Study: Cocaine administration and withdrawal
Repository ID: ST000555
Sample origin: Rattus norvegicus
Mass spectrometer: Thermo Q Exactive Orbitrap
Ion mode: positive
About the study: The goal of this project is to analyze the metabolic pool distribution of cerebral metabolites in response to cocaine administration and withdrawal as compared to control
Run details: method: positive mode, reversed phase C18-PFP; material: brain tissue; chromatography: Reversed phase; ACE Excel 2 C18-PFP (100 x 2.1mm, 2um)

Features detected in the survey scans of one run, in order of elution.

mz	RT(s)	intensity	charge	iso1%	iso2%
789.1	208	3.3e4	-	-	-
746.1	208	3.2e4	1	75	-
597.8	208	1.3e5	1	53	-
136.2	208	9.8e4	-	-	-
604.9	208	9.4e4	-	-	-
767.0	208	9.1e4	-	-	-
603.7	208	8.7e4	-	-	-
605.8	208	8.5e4	-	-	-
607.0	208	7.1e4	1	50	-
89.3	208	6.2e4	-	-	-
885.1	208	6.2e4	-	-	-
241.1	208	6.2e4	-	-	-
756.3	208	6.1e4	1	35	-
683.3	208	5.7e4	-	-	-
726.4	208	5.5e4	-	-	-
600.0	208	5.4e4	1	36	-
763.6	208	5.2e4	-	-	-
858.9	208	5.1e4	-	-	-
754.6	208	4.5e4	-	-	-
877.5	208	4.4e4	-	-	-
467.6	208	4.4e4	-	-	-
426.2	208	4.3e4	-	-	-
772.7	208	4.1e4	-	-	-
566.2	208	4.0e4	-	-	-
705.4	208	3.8e4	-	-	-
269.1	208	3.6e4	-	-	-
297.0	208	3.4e4	-	-	-
242.1	208	3.2e4	-	-	-
240.2	208	3.2e4	-	-	-
830.1	208	3.1e4	-	-	-
134.2	209	1.5e5	-	-	-
738.0	209	1.3e5	-	-	-
359.6	209	1.1e5	-	-	-
602.9	209	1.1e5	-	-	-
312.0	209	9.8e4	-	-	-
315.0	209	8.8e4	-	-	-
133.2	209	7.6e4	-	-	-
298.0	209	5.7e4	-	-	-
579.1	209	5.4e4	-	-	-
775.4	209	5.3e4	-	-	-
